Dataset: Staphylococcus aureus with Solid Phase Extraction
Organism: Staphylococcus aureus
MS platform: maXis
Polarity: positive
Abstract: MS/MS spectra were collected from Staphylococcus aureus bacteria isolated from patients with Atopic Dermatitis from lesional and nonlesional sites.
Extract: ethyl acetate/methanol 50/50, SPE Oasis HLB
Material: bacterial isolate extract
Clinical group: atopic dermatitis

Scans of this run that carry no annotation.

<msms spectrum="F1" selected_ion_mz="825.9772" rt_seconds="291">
<mzs>233.1001 245.8898 247.9258 283.2642 347.9458 373.9165 392.9441 396.9096 399.1185 440.1562 469.9132 526.9337 581.9197 701.0232 704.0424 756.3871 823.6065 825.9659</mzs>
<intensities>0.12 0.13 0.10 0.10 0.11 0.10 0.09 0.14 0.10 0.10 0.13 0.10 0.09 0.13 0.10 0.11 0.12 1.00</intensities>
</msms>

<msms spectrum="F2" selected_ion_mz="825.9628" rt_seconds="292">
<mzs>169.9527 245.8918 257.0281 276.9312 287.9666 294.3036 337.9426 357.0790 362.8963 364.8589 449.8943 559.9387 579.8812 581.9167 644.0427 781.0502 822.0535 825.9648</mzs>
<intensities>0.13 0.13 0.17 0.15 0.20 0.13 0.17 0.25 0.14 0.18 0.15 0.15 0.15 0.15 0.14 0.19 0.15 1.00</intensities>
</msms>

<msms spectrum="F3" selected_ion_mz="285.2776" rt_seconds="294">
<mzs>83.0868 152.0600 163.1542 172.9537 205.1804 227.2096 249.1851 257.0388 261.0964 267.1996 267.2613 285.2808</mzs>
<intensities>0.09 0.07 0.08 0.08 0.11 0.10 0.10 0.11 0.12 0.09 0.07 1.00</intensities>
</msms>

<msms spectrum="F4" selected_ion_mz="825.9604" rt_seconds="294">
<mzs>186.1231 229.9246 250.9044 261.9081 263.8944 272.9307 321.9177 337.8812 357.9228 444.0961 581.9275 622.0170 693.3610 693.9445 695.9479 806.9292 823.0942 825.9624</mzs>
<intensities>0.08 0.11 0.08 0.14 0.17 0.08 0.08 0.09 0.09 0.08 0.10 0.08 0.10 0.14 0.08 0.09 0.10 1.00</intensities>
</msms>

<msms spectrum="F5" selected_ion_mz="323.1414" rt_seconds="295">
<mzs>101.0621 109.9854 111.1159 137.1279 153.1232 167.0042 171.1354 211.1699 251.1212 267.1139 299.0739 317.9019 321.1110 323.1437</mzs>
<intensities>0.13 0.19 0.11 0.17 0.06 0.12 0.08 0.09 0.09 0.13 0.08 0.06 0.05 1.00</intensities>
</msms>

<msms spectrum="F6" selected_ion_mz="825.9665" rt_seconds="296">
<mzs>170.0826 245.8889 254.9258 263.8971 266.8959 267.9953 293.8902 339.9057 357.9113 359.8994 420.1170 520.0462 579.9181 581.9192 691.0254 693.9319 695.9757 825.9628</mzs>
<intensities>0.13 0.10 0.08 0.07 0.08 0.09 0.07 0.08 0.07 0.12 0.08 0.08 0.07 0.08 0.09 0.13 0.13 1.00</intensities>
</msms>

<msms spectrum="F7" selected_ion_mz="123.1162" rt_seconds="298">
<mzs>122.0534 123.0829 123.1158</mzs>
<intensities>0.13 0.14 1.00</intensities>
</msms>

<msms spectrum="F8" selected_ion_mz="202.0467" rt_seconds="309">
<mzs>88.0359 137.1289 162.0077 167.1422 202.0467</mzs>
<intensities>0.11 0.06 0.10 0.09 1.00</intensities>
</msms>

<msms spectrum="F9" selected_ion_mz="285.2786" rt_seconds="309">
<mzs>129.0893 139.1084 153.1507 176.9720 199.1714 228.1452 245.1815 265.2549 266.2567 267.1822 267.2733 268.2587 279.0635 285.2803</mzs>
<intensities>0.15 0.24 0.14 0.13 0.12 0.22 0.12 0.19 0.15 0.15 0.07 0.10 0.25 1.00</intensities>
</msms>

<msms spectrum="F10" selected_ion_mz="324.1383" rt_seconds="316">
<mzs>85.0991 155.0347 158.9967 199.1698 209.1808 255.1349 267.0663 267.1544 268.0946 277.1378 278.1463 283.2630 285.2617 285.2850 287.0070 295.1733</mzs>
<intensities>0.42 0.79 0.65 0.37 0.41 0.37 0.30 0.48 0.34 1.00 0.45 0.34 0.37 0.32 0.31 0.26</intensities>
</msms>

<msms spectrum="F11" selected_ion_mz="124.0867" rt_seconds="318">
<mzs>123.0760 123.0932 123.9621 124.0647 124.0865 124.1230</mzs>
<intensities>0.11 0.11 0.05 0.09 1.00 0.12</intensities>
</msms>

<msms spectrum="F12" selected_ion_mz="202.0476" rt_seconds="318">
<mzs>87.0315 132.9705 155.9714 159.0890 159.9624 202.0460</mzs>
<intensities>0.06 0.11 0.10 0.08 0.11 1.00</intensities>
</msms>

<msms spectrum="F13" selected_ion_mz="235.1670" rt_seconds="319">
<mzs>193.1492 209.9547 217.1033</mzs>
<intensities>1.00 0.71 0.83</intensities>
</msms>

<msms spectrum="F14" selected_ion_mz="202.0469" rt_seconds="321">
<mzs>143.1070 147.1160 159.9749 162.0134 178.9856 179.9874 180.0102 184.9398 185.0910 196.9806 202.0477</mzs>
<intensities>0.09 0.09 0.05 0.07 0.10 0.08 0.08 0.08 0.10 0.06 1.00</intensities>
</msms>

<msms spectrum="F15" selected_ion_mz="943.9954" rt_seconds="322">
<mzs>107.9608 173.1003 213.1098 263.1263 294.7432 295.3412 318.1281 332.7879 410.0780 528.0400 561.0468 604.9654 659.0800 701.8373 787.9993 883.3854 887.3250 944.0035</mzs>
<intensities>0.13 0.14 0.17 0.19 0.23 0.13 0.26 0.22 0.19 0.15 0.33 0.12 0.25 0.13 0.17 0.17 0.15 1.00</intensities>
</msms>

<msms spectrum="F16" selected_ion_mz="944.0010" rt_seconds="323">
<mzs>179.0520 240.9156 248.1683 321.2128 442.2892 472.5724 488.1294 500.9059 566.7963 603.1324 604.6516 628.2400 643.0838 648.9828 655.2924 783.8458 911.0114 943.9957</mzs>
<intensities>0.07 0.11 0.18 0.09 0.08 0.05 0.09 0.09 0.15 0.10 0.04 0.04 0.13 0.06 0.08 0.09 0.05 1.00</intensities>
</msms>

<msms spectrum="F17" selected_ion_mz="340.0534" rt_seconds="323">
<mzs>171.1112 176.9721 189.1139 243.9571 261.1927 298.1873 338.2317 340.0559</mzs>
<intensities>0.08 0.20 0.17 0.11 0.13 0.13 0.14 1.00</intensities>
</msms>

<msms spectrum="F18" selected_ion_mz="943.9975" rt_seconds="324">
<mzs>222.9000 313.1598 324.8925 382.0887 458.9271 498.1948 498.9400 559.0541 585.1554 647.2088 673.0276 784.0034 854.0099 869.4476 900.9647</mzs>
<intensities>0.59 0.45 0.54 0.55 0.59 0.30 0.36 0.48 0.21 0.34 0.41 0.86 1.00 0.93 0.75</intensities>
</msms>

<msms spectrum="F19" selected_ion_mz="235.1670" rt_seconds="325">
<mzs>99.9879 123.0380 133.9691 151.9348 165.1206 179.1088 188.9617 211.0141 213.0080 235.1649</mzs>
<intensities>0.22 0.20 0.23 0.10 0.05 0.23 0.19 0.26 0.21 1.00</intensities>
</msms>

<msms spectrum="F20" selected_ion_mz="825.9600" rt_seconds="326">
<mzs>165.0272 166.0331 175.0278 196.0299 243.8973 245.8872 263.8990 270.2502 307.8958 326.9510 357.9130 437.1714 458.1843 472.8954 581.9576 673.9437 713.9581 802.0458</mzs>
<intensities>0.72 1.00 0.75 0.63 0.48 0.53 0.49 0.49 0.67 0.48 0.75 0.79 0.73 0.71 0.60 0.53 0.51 0.64</intensities>
</msms>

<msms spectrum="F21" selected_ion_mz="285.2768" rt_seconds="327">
<mzs>97.0653 101.0587 151.1463 181.1998 193.1208 197.1790 201.1315 216.1965 221.1826 225.8814 242.9434 243.2323 249.1835 267.1957 268.1872 285.2767</mzs>
<intensities>0.13 0.04 0.04 0.05 0.08 0.17 0.14 0.10 0.06 0.17 0.14 0.10 0.15 0.30 0.18 1.00</intensities>
</msms>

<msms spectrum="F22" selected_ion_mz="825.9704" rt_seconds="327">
<mzs>104.0479 168.0732 201.1114 245.8651 245.8902 315.0281 356.9193 375.0483 380.9859 395.1346 397.3177 451.9475 455.9849 469.9154 470.9055 693.9903 764.8848 825.9663</mzs>
<intensities>0.14 0.12 0.11 0.10 0.34 0.12 0.11 0.11 0.10 0.16 0.11 0.17 0.16 0.11 0.14 0.17 0.11 1.00</intensities>
</msms>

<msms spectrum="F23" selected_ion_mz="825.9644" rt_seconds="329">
<mzs>229.9220 237.9630 245.8905 248.9194 273.9502 311.8980 319.9007 335.9092 358.8782 376.8320 425.7682 475.8976 527.9625 561.9338 581.9521 622.0048 695.9319 825.9653</mzs>
<intensities>0.11 0.11 0.27 0.15 0.17 0.12 0.13 0.12 0.13 0.16 0.11 0.13 0.19 0.19 0.29 0.15 0.16 1.00</intensities>
</msms>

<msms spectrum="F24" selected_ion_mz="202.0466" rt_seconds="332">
<mzs>143.1060 161.0906 163.0071 180.0172 182.9641 183.1732 202.0460</mzs>
<intensities>0.20 0.17 0.13 0.17 0.15 0.14 1.00</intensities>
</msms>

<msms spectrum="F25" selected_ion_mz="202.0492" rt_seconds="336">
<mzs>117.9620 125.1250 169.0853 177.9728 184.1416 185.0370 185.1326 189.1094 202.0476</mzs>
<intensities>0.11 0.08 0.09 0.20 0.10 0.07 0.06 0.11 1.00</intensities>
</msms>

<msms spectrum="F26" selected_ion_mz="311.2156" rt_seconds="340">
<mzs>95.0871 149.1257 167.1425 199.1272 210.0857 284.1889 309.1701 311.2149</mzs>
<intensities>0.25 0.06 0.17 0.22 0.28 0.25 0.18 1.00</intensities>
</msms>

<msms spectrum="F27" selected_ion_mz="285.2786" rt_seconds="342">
<mzs>123.1170 143.1106 164.1577 169.0799 182.1505 193.1104 201.1648 244.8910 267.1844 268.1979 283.2582 285.2812</mzs>
<intensities>0.27 0.19 0.16 0.19 0.13 0.23 0.18 0.21 0.23 0.10 0.20 1.00</intensities>
</msms>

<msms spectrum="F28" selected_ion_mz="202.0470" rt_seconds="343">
<mzs>85.1031 87.0304 95.0597 97.9906 143.9928 148.0143 161.0978 171.0295 175.0053 177.9341 202.0493</mzs>
<intensities>0.17 0.11 0.10 0.12 0.07 0.06 0.22 0.18 0.20 0.08 1.00</intensities>
</msms>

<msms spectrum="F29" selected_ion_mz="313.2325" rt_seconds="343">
<mzs>162.0903 213.9414 215.0639 230.1351 268.2584 271.2757 272.0042 313.2351</mzs>
<intensities>0.28 0.29 0.30 0.27 0.20 0.07 0.18 1.00</intensities>
</msms>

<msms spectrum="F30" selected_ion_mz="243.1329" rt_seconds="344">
<mzs>111.0792 173.0125 203.0305 203.1350 227.0616 229.0083 243.1295</mzs>
<intensities>0.19 0.25 0.17 0.19 0.18 0.18 1.00</intensities>
</msms>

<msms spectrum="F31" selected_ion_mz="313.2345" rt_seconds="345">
<mzs>85.0897 100.0726 149.0189 187.1089 195.0035 213.8548 218.8035 230.9905 247.9898 255.1161 279.3207 295.3568 311.1187</mzs>
<intensities>0.20 0.83 0.86 0.78 0.57 1.00 0.32 0.55 0.78 0.75 0.38 0.25 0.45</intensities>
</msms>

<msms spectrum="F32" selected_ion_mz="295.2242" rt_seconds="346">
<mzs>175.0212 177.1253 269.1071 277.2153 278.1377 292.1502 293.1072 295.2245</mzs>
<intensities>0.19 0.07 0.36 0.16 0.26 0.13 0.19 1.00</intensities>
</msms>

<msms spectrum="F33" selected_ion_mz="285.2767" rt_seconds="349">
<mzs>82.0247 85.0994 94.0589 101.0581 113.0564 143.1034 195.1781 219.1932 243.1373 244.0014 244.2599 247.2395 249.1271 259.0178 262.0403 266.2574 267.2325 285.2803</mzs>
<intensities>0.15 0.10 0.09 0.12 0.15 0.12 0.11 0.11 0.12 0.06 0.11 0.21 0.09 0.05 0.11 0.07 0.10 1.00</intensities>
</msms>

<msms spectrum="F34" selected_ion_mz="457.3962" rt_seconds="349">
<mzs>112.0721 116.0699 241.1446 259.0981 265.2456 280.2274 282.2598 334.3100 377.8184 380.3315 381.1785 398.1633 399.3278 415.0446 423.1324 424.1939 434.7044 457.3990</mzs>
<intensities>0.07 0.17 0.06 0.06 0.05 0.07 0.07 0.06 0.04 0.04 0.05 0.07 0.13 0.05 0.05 0.05 0.05 1.00</intensities>
</msms>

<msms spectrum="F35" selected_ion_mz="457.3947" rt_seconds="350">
<mzs>116.0739 132.1094 142.0523 177.1031 208.9537 245.0758 300.1558 335.1727 346.0687 354.2220 380.3385 398.2305 398.3315 417.3522 418.3990 455.1960 455.2881 457.3983</mzs>
<intensities>0.17 0.12 0.08 0.07 0.07 0.05 0.07 0.05 0.05 0.05 0.05 0.07 0.11 0.07 0.05 0.05 0.06 1.00</intensities>
</msms>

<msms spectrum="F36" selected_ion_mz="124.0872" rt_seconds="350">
<mzs>85.1281 124.0857</mzs>
<intensities>0.08 1.00</intensities>
</msms>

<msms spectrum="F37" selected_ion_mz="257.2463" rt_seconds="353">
<mzs>89.0555 99.0708 151.1108 173.1565 216.1170 220.2124 237.1045</mzs>
<intensities>0.86 1.00 0.61 0.65 0.69 0.68 0.87</intensities>
</msms>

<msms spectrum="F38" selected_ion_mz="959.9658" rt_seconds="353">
<mzs>219.1156 267.0005 292.8433 317.9467 363.2172 470.9073 501.2858 539.8966 568.0137 570.7254 574.7359 599.2397 826.0004 840.2808 852.1168 957.9828 958.0857 959.9627</mzs>
<intensities>0.11 0.09 0.11 0.08 0.14 0.13 0.11 0.08 0.12 0.11 0.12 0.14 0.09 0.13 0.14 0.18 0.09 1.00</intensities>
</msms>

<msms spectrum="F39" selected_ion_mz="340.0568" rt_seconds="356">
<mzs>159.0733 161.1159 197.0448 299.1559 323.1989 340.0561</mzs>
<intensities>0.04 0.11 0.13 0.18 0.11 1.00</intensities>
</msms>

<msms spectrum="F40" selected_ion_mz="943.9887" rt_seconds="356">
<mzs>87.0490 213.1415 284.1232 322.8612 344.1931 607.0186 640.3934 659.5474 668.3656 684.8605 721.0437 816.9066 819.0472 835.2063 888.8257 941.7030 944.0013</mzs>
<intensities>0.13 0.14 0.15 0.12 0.17 0.07 0.10 0.10 0.05 0.08 0.14 0.15 0.09 0.07 0.10 0.18 1.00</intensities>
</msms>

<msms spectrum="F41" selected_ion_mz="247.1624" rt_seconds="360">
<mzs>107.0590 116.9645 124.0882 131.0695</mzs>
<intensities>0.26 0.19 1.00 0.22</intensities>
</msms>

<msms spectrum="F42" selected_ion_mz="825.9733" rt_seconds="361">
<mzs>175.9787 236.9155 248.9171 256.9287 264.8850 286.1680 317.9274 335.9064 337.9100 393.1980 433.9461 445.9695 567.4647 580.9611 693.9517 760.8052 822.3147 825.9740</mzs>
<intensities>0.19 0.16 0.13 0.14 0.12 0.16 0.13 0.13 0.23 0.15 0.16 0.17 0.10 0.10 0.17 0.10 0.15 1.00</intensities>
</msms>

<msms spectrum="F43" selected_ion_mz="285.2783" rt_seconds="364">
<mzs>101.0604 108.9144 134.0680 220.8994 243.2394 247.2439 262.0420 268.2282 285.2779</mzs>
<intensities>0.06 0.05 0.18 0.17 0.15 0.17 0.13 0.15 1.00</intensities>
</msms>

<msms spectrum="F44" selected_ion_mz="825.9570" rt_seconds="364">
<mzs>196.0677 202.1180 237.0671 238.1557 294.8291 303.0089 333.9284 335.9022 469.9132 471.9061 525.3011 527.2280 562.9237 581.9238 694.9260 729.0430 806.2439 825.9684</mzs>
<intensities>0.27 0.20 0.20 0.17 0.17 0.19 0.27 0.20 0.30 0.18 0.17 0.28 0.20 0.25 0.20 0.18 0.17 1.00</intensities>
</msms>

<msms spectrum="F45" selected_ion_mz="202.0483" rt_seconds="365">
<mzs>115.9818 116.0678 123.1212 152.0692 167.1018 177.9518 177.9779 178.9858 184.1295 202.0476</mzs>
<intensities>0.13 0.04 0.15 0.18 0.13 0.06 0.23 0.08 0.06 1.00</intensities>
</msms>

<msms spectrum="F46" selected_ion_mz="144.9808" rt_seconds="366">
<mzs>116.0031 121.9676 122.9620 131.9643 144.9831</mzs>
<intensities>0.18 0.37 0.12 0.21 1.00</intensities>
</msms>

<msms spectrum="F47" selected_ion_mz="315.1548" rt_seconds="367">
<mzs>248.9015 255.0285 259.0866 293.0328 311.1149 315.1514</mzs>
<intensities>0.16 0.16 0.04 0.10 0.11 1.00</intensities>
</msms>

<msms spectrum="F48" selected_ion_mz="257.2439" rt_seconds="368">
<mzs>89.0593 97.0932 128.1137 131.1080 181.1185 194.0838 216.1068 217.1590 220.2272 240.2423 257.2466</mzs>
<intensities>0.10 0.07 0.12 0.08 0.10 0.08 0.09 0.10 0.07 0.03 1.00</intensities>
</msms>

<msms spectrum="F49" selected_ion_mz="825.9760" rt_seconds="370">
<mzs>185.9635 204.0699 220.9790 238.9518 245.8904 263.9086 266.8885 357.9176 358.8947 418.9173 423.2004 436.9617 446.1859 467.9194 470.8843 482.1776 699.3801 822.9866</mzs>
<intensities>0.64 0.82 0.84 0.72 0.64 0.85 0.69 0.70 0.81 0.75 0.64 0.66 0.72 0.64 1.00 0.66 0.70 0.67</intensities>
</msms>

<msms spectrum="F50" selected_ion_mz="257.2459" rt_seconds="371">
<mzs>81.0705 85.1040 103.0730 145.1197 163.0481 174.0844 187.1633 194.9693 212.1041 239.1399 240.2342 252.9539 257.2481</mzs>
<intensities>0.12 0.09 0.09 0.09 0.08 0.09 0.03 0.13 0.11 0.10 0.06 0.06 1.00</intensities>
</msms>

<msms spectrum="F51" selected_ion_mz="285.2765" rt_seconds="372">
<mzs>103.0745 228.0442 235.8723 257.9653 265.2512 266.2659 268.9322 283.3033 285.2764</mzs>
<intensities>0.08 0.13 0.10 0.10 0.16 0.09 0.02 0.05 1.00</intensities>
</msms>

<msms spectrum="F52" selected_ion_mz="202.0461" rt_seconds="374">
<mzs>87.0294 159.9227 178.9593 185.0812 202.0498</mzs>
<intensities>0.14 0.11 0.12 0.10 1.00</intensities>
</msms>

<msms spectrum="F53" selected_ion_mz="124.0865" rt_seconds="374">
<mzs>123.9667 124.0323 124.0625 124.0864</mzs>
<intensities>0.17 0.12 0.17 1.00</intensities>
</msms>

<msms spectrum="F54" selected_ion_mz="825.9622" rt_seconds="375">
<mzs>198.1217 226.9973 265.8997 272.1441 279.1185 286.8388 319.8990 319.9383 363.9405 371.1552 391.9319 469.8817 581.9321 583.9344 657.9762 690.9962 693.9442 825.9587</mzs>
<intensities>0.18 0.17 0.17 0.19 0.20 0.16 0.21 0.29 0.16 0.16 0.23 0.17 0.32 0.29 0.17 0.23 0.17 1.00</intensities>
</msms>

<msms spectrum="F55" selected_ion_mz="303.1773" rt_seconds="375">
<mzs>121.0097 153.0049 170.9906 171.0107 219.0887 221.0950 237.0982 259.8791 263.1771 285.7860 301.1567 303.1784</mzs>
<intensities>0.04 0.13 0.13 0.12 0.11 0.11 0.28 0.03 0.14 0.04 0.11 1.00</intensities>
</msms>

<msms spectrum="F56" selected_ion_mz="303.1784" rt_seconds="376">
<mzs>80.9473 123.0098 171.0092 203.0889 217.0711 237.0988 239.0930 258.1962 259.2328 261.1393 277.0659 285.1622 301.1441 303.1790</mzs>
<intensities>0.06 0.09 0.06 0.08 0.05 0.19 0.08 0.05 0.05 0.04 0.07 0.10 0.13 1.00</intensities>
</msms>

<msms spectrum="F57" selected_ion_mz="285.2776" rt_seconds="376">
<mzs>129.1203 139.1096 139.1440 171.0166 181.0858 199.1635 221.1032 223.0986 229.2141 237.0984 265.2107 285.2762</mzs>
<intensities>0.21 0.17 0.21 0.22 0.15 0.25 0.12 0.10 0.20 0.40 0.09 1.00</intensities>
</msms>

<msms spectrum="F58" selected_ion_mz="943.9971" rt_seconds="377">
<mzs>132.9881 228.9798 257.0779 297.1713 308.8310 392.2389 437.0273 454.9738 504.2983 506.2476 643.2424 680.8763 819.9377 846.7135 856.6224 858.1362 941.6129 943.9946</mzs>
<intensities>0.16 0.12 0.20 0.19 0.10 0.09 0.10 0.18 0.17 0.12 0.09 0.14 0.16 0.13 0.12 0.11 0.20 1.00</intensities>
</msms>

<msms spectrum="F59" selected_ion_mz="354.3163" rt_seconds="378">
<mzs>131.0907 208.0906 209.0796 222.0497 230.1461 265.0976 270.9724 275.1549 313.1737 313.2753 331.0714 331.2976 332.2844 332.3070 333.2884 337.2097</mzs>
<intensities>0.25 0.15 0.27 0.30 0.23 0.26 0.22 0.23 0.15 0.19 0.28 1.00 0.15 0.15 0.26 0.23</intensities>
</msms>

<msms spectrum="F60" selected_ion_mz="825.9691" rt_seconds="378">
<mzs>175.0618 175.0906 219.0796 245.8866 246.8612 274.9400 291.2117 301.2079 357.9033 407.8984 409.9521 451.9030 469.9169 747.0465 760.9543 778.5124 781.3570 825.9712</mzs>
<intensities>0.10 0.10 0.14 0.09 0.09 0.16 0.12 0.10 0.09 0.10 0.18 0.11 0.11 0.10 0.10 0.09 0.09 1.00</intensities>
</msms>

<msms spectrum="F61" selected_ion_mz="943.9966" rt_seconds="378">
<mzs>137.0105 462.9760 505.1582 552.9005 593.0667 656.9946 668.0508 692.2326 847.0953 849.4624 888.0156 901.0564</mzs>
<intensities>1.00 0.39 0.75 0.76 0.82 0.53 0.49 0.57 0.73 0.24 0.63 0.67</intensities>
</msms>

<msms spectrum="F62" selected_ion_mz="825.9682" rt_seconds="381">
<mzs>214.9157 255.1082 405.2080 453.0069 462.3892 475.7846 543.0608 581.9479 581.9814 583.8389 693.9152 693.9481 736.0081 777.3596 789.9977 822.5342 822.9965 825.9721</mzs>
<intensities>0.12 0.16 0.08 0.09 0.09 0.11 0.10 0.15 0.15 0.10 0.11 0.13 0.11 0.11 0.09 0.09 0.12 1.00</intensities>
</msms>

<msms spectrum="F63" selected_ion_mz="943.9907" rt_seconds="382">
<mzs>246.9498 251.1196 263.1201 276.9337 291.2263 323.1430 356.3185 465.2316 499.2707 561.1703 589.9627 659.9962 707.0653 788.0448 810.8560 849.8195 899.9637 943.9991</mzs>
<intensities>0.16 0.16 0.23 0.19 0.21 0.18 0.19 0.25 0.23 0.16 0.14 0.12 0.16 0.13 0.12 0.14 0.18 1.00</intensities>
</msms>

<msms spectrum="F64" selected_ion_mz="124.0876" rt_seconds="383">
<mzs>113.9625 124.0861</mzs>
<intensities>0.13 1.00</intensities>
</msms>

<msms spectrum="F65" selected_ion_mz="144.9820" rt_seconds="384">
<mzs>103.9361 121.9656 127.9690 131.9613 144.9844</mzs>
<intensities>0.13 1.00 0.08 0.09 0.92</intensities>
</msms>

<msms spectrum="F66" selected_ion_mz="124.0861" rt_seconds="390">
<mzs>84.9427 124.0878</mzs>
<intensities>0.09 1.00</intensities>
</msms>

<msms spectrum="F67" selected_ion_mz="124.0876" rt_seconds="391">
<mzs>123.0619 123.1159 123.9582 124.0393 124.0663 124.0870</mzs>
<intensities>0.08 0.04 0.13 0.08 0.10 1.00</intensities>
</msms>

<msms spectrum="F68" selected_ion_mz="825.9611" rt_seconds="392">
<mzs>253.9161 261.8998 274.9760 286.1575 302.8433 357.8895 469.9264 502.1357 543.0242 579.9318 581.9308 658.3679 684.9996 696.9581 705.0997 804.9311 823.4746 825.9642</mzs>
<intensities>0.10 0.11 0.10 0.13 0.13 0.09 0.09 0.14 0.11 0.19 0.12 0.09 0.13 0.12 0.11 0.09 0.11 1.00</intensities>
</msms>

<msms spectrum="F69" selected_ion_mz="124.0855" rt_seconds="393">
<mzs>90.9438 124.0856</mzs>
<intensities>0.15 1.00</intensities>
</msms>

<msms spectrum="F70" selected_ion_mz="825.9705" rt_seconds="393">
<mzs>166.0289 216.2057 245.8934 270.9335 299.9220 338.2073 359.9174 367.2750 413.2001 414.2500 415.2509 438.2223 454.9117 467.9317 486.6849 581.9445 693.9426 825.9817</mzs>
<intensities>0.24 0.14 0.23 0.21 0.21 0.16 0.27 0.14 0.20 0.15 0.14 0.19 0.14 0.17 0.18 0.25 0.14 1.00</intensities>
</msms>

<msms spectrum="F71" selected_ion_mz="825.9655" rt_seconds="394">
<mzs>229.1081 236.9657 264.7804 329.0333 337.8983 379.2447 393.2935 411.2652 453.9673 454.9491 514.8774 524.1736 669.3199 693.9446 732.1721 783.0729 823.5810 825.9742</mzs>
<intensities>0.09 0.16 0.17 0.12 0.15 0.14 0.12 0.12 0.11 0.20 0.08 0.06 0.14 0.14 0.09 0.09 0.10 1.00</intensities>
</msms>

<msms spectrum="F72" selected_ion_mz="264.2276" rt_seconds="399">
<mzs>203.8652 264.2238</mzs>
<intensities>0.15 1.00</intensities>
</msms>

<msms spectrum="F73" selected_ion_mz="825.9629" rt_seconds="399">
<mzs>167.9183 245.8946 267.0097 269.0617 296.2015 364.8644 368.9739 400.1412 469.9181 477.9716 552.5974 561.9092 565.9731 581.9791 706.2872 722.3218 823.4008 825.9595</mzs>
<intensities>0.16 0.21 0.20 0.28 0.16 0.17 0.24 0.15 0.15 0.20 0.18 0.18 0.23 0.25 0.15 0.16 0.19 1.00</intensities>
</msms>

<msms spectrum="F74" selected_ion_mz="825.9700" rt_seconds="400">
<mzs>196.8620 246.8742 252.9410 266.8856 308.8961 337.8960 346.0562 355.8964 412.9292 467.9206 545.7340 565.9026 581.9384 582.9248 587.5615 693.9459 823.4912 825.9717</mzs>
<intensities>0.15 0.18 0.24 0.15 0.11 0.26 0.19 0.13 0.12 0.11 0.12 0.16 0.21 0.17 0.14 0.24 0.12 1.00</intensities>
</msms>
